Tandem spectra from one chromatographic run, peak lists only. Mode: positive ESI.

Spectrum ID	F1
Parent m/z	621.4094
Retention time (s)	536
       m/z          I
=====================
   621.417        100
   619.422         18
   619.400         15
   226.948         15
   311.302         11
   577.409         10
   123.053         10
   619.242         10
   129.989         10
   241.038         10
   265.980         10
   491.508          9
   259.185          9
   618.603          9
   617.856          9
   459.261          9
   139.868          8
   158.960          8
   310.309          8
   340.357          8
   217.113          8
   225.041          8

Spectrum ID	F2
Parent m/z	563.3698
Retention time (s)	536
       m/z          I
=====================
   158.965        100
   561.394         85
   561.410         81
   561.383         72
   140.139         50
   232.950         44
   249.073         43
   427.154         41
   161.094         40
   130.161         39
   371.245         39
   311.318         38
   543.246         38
   285.285         37
   310.308         36
   296.325         35
   343.232         35
   185.975         34
   282.274         34
   332.222         33
   142.952         32
   311.034         32

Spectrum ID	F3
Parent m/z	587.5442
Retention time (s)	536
       m/z          I
=====================
   587.548        100
   584.369         28
   585.538         24
   585.260         21
   284.284         19
   584.850         19
   585.498         19
   281.298         18
   175.024         17
   403.852         17
   266.129         17
   585.385         17
   173.983         16
   218.041         16
   311.294         16
   204.005         15
   310.318         15
   129.988         15
   164.157         15
   329.243         15
   476.346         15
   234.014         15

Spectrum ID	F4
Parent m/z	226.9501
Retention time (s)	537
       m/z          I
=====================
   183.089        100
   209.109         92
   170.083         64
   197.117         46
   168.071         45
   210.129         45
   141.073         41
   197.097         40
   107.062         39
   106.063         35
   172.109         35
   185.162         35
   195.116         35
   140.047         34
   171.099         34
   158.966         34
   148.983         33
   158.102         32
   156.072         31
   225.139         31
   100.951         30
   196.112         30

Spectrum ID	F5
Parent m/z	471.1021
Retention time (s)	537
       m/z          I
=====================
   172.117        100
   116.053         53
   469.387         33
    99.108         30
   173.119         28
   128.144         27
   219.218         26
   469.328         26
   117.048         24
   226.956         24
   129.987         23
   197.951         23
   252.060         23
   329.159         21
   236.037         20
   170.993         20
   174.120         19
   121.099         19
   141.149         18
   158.971         18
   303.668         18
   363.103         18

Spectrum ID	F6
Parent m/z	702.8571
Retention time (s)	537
       m/z          I
=====================
   226.953        100
   158.965         48
   294.945         24
   700.475         14
   123.120         14
   390.317         13
   401.313         13
   122.095         13
   228.963         13
   371.151         13
   672.447         12
   241.920         12
   699.000         12
   129.988         11
   241.001         11
   321.878         11
   701.007         11
   614.324         11
   191.070         11
   283.261         11
   574.510         11
   663.210         11

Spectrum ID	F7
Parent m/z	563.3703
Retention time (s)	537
       m/z          I
=====================
   563.376        100
   561.403         70
   226.952         57
   282.279         40
   182.897         24
   283.281         23
   506.299         22
   255.148         21
   159.072         20
   559.421         20
   310.339         17
   323.126         17
   158.969         17
   368.210         17
   267.176         16
   519.215         16
   495.377         16
   560.523         16
   352.367         15
   281.293         15
   559.237         15
   311.318         14

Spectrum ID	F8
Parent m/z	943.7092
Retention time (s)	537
       m/z          I
=====================
   943.723        100
   226.954         81
   265.967         51
   158.962         50
   831.601         34
   719.461         33
   701.460         33
   832.604         28
   428.331         28
   623.325         25
   605.888         23
   333.947         23
   423.948         22
   430.913         22
   320.890         22
   243.946         22
   305.210         22
   336.835         21
   136.044         21
   394.884         21
   197.985         20
   297.076         20

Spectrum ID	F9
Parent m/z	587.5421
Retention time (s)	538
       m/z          I
=====================
   587.548        100
   585.406         39
   474.308         36
   585.466         33
   585.814         30
   234.093         25
   226.958         24
   362.190         24
   584.863         24
   128.986         23
   404.777         23
   585.520         22
   158.956         21
   184.105         20
   184.886         20
   230.097         20
   142.938         20
   197.984         19
   474.216         19
   520.681         19
   570.405         18
   584.197         18

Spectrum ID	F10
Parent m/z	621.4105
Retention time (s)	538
       m/z          I
=====================
   621.417        100
   619.433         19
   439.876         14
   311.309         14
   169.085         14
   291.120         13
   317.051         13
   461.705         13
   158.960         12
   375.904         12
   127.098         12
   153.053         12
   315.073         12
   529.754         12
   217.095         12
   500.538         11
   618.440         11
   576.793         11
   243.944         11
   285.060         11
   336.068         11
   434.898         10

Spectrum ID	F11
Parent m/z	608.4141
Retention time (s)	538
       m/z          I
=====================
   608.422        100
   606.430         20
   283.261         19
   282.280         10
   566.281          9
   132.960          8
   605.426          7
   149.043          7
   285.013          7
   472.112          7
   562.660          7
   177.092          7
   576.401          7
   300.983          7
   158.966          6
   318.065          6
   323.348          6
   558.743          6
   135.006          6
   386.172          6
   266.026          6
   294.758          6

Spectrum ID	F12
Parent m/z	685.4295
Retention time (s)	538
       m/z          I
=====================
   685.437        100
   199.097         10
   107.972          9
   211.004          9
   341.014          8
   624.329          8
   397.217          8
   582.884          8
   442.346          7
   682.596          7
   620.516          7
   681.452          7
   352.894          7
   385.175          7
   683.434          7
   510.796          7
   226.953          7
   498.230          7
   603.602          7
   621.409          7
   396.194          7
   209.031          6

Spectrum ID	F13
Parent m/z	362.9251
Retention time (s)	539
       m/z          I
=====================
   226.947        100
   269.302         50
   239.139         45
   284.287         39
   131.050         38
   158.969         38
   196.029         38
   291.117         36
   161.091         31
   217.107         30
   267.160         30
   345.163         30
   336.152         28
   346.188         24
   360.362         19
   159.002         11
   107.132         10

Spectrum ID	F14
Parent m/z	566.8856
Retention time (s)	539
       m/z          I
=====================
   226.954        100
   158.963         81
   564.379         32
   311.308         23
   548.795         15
   129.993         15
   563.374         14
   564.427         13
   533.388         12
   162.050         12
   282.274         12
   142.950         11
   160.955         11
   491.954         11
   255.157         11
   296.329         11
   281.312         10
   228.948         10
   303.153         10
   420.316         10
   134.996         10
   197.976         10

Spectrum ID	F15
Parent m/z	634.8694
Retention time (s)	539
       m/z          I
=====================
   226.954        100
   158.967         76
   311.291         46
   310.304         23
   331.226         20
   546.373         20
   631.456         20
   174.943         20
   271.153         20
   279.911         20
   360.309         20
   279.013         19
   355.339         19
   372.170         19
   383.142         19
   569.314         19
   375.198         18
   245.091         18
   165.059         17
   112.957         17
   294.939         17
   587.414         17

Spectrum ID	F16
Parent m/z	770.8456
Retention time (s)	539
       m/z          I
=====================
   226.953        100
   158.965         28
   362.924         27
   227.958         16
   294.936         16
   210.186         11
   129.992         10
   451.866          9
   554.522          9
   706.450          9
   221.093          9
   336.934          8
   432.903          8
   743.054          8
   758.827          8
   401.931          8
   420.124          8
   167.884          8
   321.250          8
   542.014          8
   592.849          8
   647.435          8

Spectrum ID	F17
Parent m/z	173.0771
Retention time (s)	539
       m/z          I
=====================
   170.093        100
   160.102         96
   157.089         77
   146.086         57
   155.880         57
   156.071         57
   128.069         54
   144.085         50
   159.087         47
   130.059         41
   158.098         38
   133.079         34
   142.063         30
   145.076         28

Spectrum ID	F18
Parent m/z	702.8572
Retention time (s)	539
       m/z          I
=====================
   226.953        100
   362.933         40
   158.964         29
   265.958         19
   699.584         17
   122.096         16
   489.358         15
   154.066         15
   367.157         15
   397.228         15
   631.456         15
   174.943         14
   552.265         14
   208.755         14
   280.181         14
   450.969         13
   700.603         13
   267.118         13
   420.888         13
   565.141         13
   587.400         13
   699.469         13

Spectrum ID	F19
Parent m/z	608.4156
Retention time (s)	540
       m/z          I
=====================
   608.420        100
   335.066         20
   565.274         15
   283.259         14
   282.281         11
   336.081         11
   317.051         10
   219.091          9
   606.390          7
   301.034          7
   369.299          7
   221.040          7
   319.043          7
   318.047          7
   605.430          7
   135.001          7
   606.893          7
   240.973          6
   270.970          6
   307.121          6
   206.006          6
   174.942          6

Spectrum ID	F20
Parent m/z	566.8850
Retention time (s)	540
       m/z          I
=====================
   226.949        100
   158.966         57
   564.372         49
   564.415         48
   563.379         45
   565.359         41
   282.276         36
   159.970         31
   540.064         24
   183.174         24
   227.958         23
   411.245         23
   239.065         23
   191.097         22
   217.095         22
   534.813         22
   160.967         21
   513.408         21
   311.332         20
   369.207         19
   564.662         18
   211.053         18

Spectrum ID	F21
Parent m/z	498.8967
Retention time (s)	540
       m/z          I
=====================
   158.963        100
   226.949         84
   342.266         45
   496.813         38
   129.991         33
   130.993         30
   131.084         29
   497.359         29
   445.264         29
   148.073         27
   230.924         27
   187.995         26
   263.929         25
   496.335         23
   497.252         22
   156.138         21
   361.204         21
   454.344         21
   250.070         20
   298.921         20
   354.098         20
   269.138         19

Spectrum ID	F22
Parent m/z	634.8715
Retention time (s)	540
       m/z          I
=====================
   226.953        100
   158.964         45
   311.286         19
   134.973         14
   311.316         13
   170.795         13
   193.005         12
   103.037         12
   598.405         12
   197.981         11
   257.045         11
   631.446         11
   306.121         11
   601.354         11
   312.319         10
   463.305         10
   158.908         10
   354.338         10
   569.317         10
   128.967         10
   283.274         10
   475.374         10

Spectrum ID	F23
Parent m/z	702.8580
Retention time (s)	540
       m/z          I
=====================
   226.952        100
   158.961         19
   227.952         19
   564.866         18
   576.873         16
   430.914         14
   295.096         14
   667.464         14
   174.942         13
   468.882         12
   212.141         12
   276.151         12
   555.426         12
   669.961         12
   240.961         12
   170.875         12
   298.935         11
   362.933         11
   477.546         11
   649.842         11
   226.985         11
   314.109         11

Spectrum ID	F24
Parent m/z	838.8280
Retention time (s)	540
       m/z          I
=====================
   226.954        100
   362.927         43
   430.917         28
   158.964         24
   265.983         15
   233.186         14
   294.932         14
   318.122         14
   242.924         13
   197.875         12
   773.546         12
   654.437         12
   170.090         12
   212.211         12
   556.815         12
   420.887         12
   178.967         11
   428.846         11
   216.926         11
   279.156         11
   646.478         11
   107.072         11

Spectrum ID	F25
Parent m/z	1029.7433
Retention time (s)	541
       m/z          I
=====================
  1029.747        100
   226.949         91
   351.107         61
   420.875         56
   277.105         49
   305.110         47
   858.613         39
   859.609         37
   857.610         35
   969.748         35
   932.115         33
   498.896         32
   524.835         32
   315.082         31
   333.088         31
   158.974         30
  1026.744         30
   454.900         29
   243.113         29
   612.440         29
   374.165         28
   566.878         28

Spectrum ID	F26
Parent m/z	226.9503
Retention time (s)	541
       m/z          I
=====================
   209.108        100
   184.098         69
   199.122         46
   142.976         42
   183.107         40
   131.062         38
   185.105         38
   185.113         36
   143.963         35
   225.148         34
   144.082         33
   169.087         32
   197.102         32
   211.124         31
   212.115         31
   168.085         29
   210.110         28
   186.109         13

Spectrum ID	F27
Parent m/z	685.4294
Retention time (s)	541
       m/z          I
=====================
   685.436        100
   619.514         15
   683.443         14
   683.535         13
   104.992         13
   419.345         13
   463.215         12
   312.291         12
   401.948         12
   682.002         12
   255.223         11
   371.291         11
   589.775         11
   682.484         11
   180.959         11
   532.900         11
   648.889         11
   240.109         11
   392.470         11
   456.247         11
   681.379         11
   134.089         10

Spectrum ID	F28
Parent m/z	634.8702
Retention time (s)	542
       m/z          I
=====================
   226.952        100
   158.963         42
   132.980         27
   227.955         25
   521.312         18
   265.967         18
   311.292         18
   294.943         17
   283.272         17
   565.123         17
   329.193         16
   226.881         16
   631.605         16
   283.250         15
   329.262         15
   362.867         15
   434.922         15
   555.365         15
   310.319         14
   633.328         14
   353.256         14
   632.435         14

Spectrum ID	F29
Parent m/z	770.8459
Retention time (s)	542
       m/z          I
=====================
   226.951        100
   158.964         21
   362.931         14
   769.180         10
   142.000          9
   187.132          9
   456.842          9
   686.459          9
   320.875          9
   383.146          9
   560.376          8
   110.071          8
   191.050          8
   288.159          8
   456.876          8
   695.505          8
   294.946          8
   155.148          8
   363.926          8
   430.913          8
   350.937          8
   430.121          8

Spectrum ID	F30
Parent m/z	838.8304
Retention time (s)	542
       m/z          I
=====================
   226.951        100
   158.965         39
   173.079         25
   362.924         24
   294.947         23
   430.929         21
   311.936         16
   186.870         16
   835.539         16
   136.120         15
   475.339         15
   221.976         15
   284.270         15
   333.955         14
   388.874         14
   156.878         13
   773.508         13
   132.980         13
   207.956         13
   622.311         13
   250.152         12
   357.157         12

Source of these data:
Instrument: maXis
Material: natural product library compound MLS001157935
Run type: standard
Method: Bruker maXis qTOF, positive ESI, C18 reversed phase LC-MS/MS
Title: NIH Natural Products Library
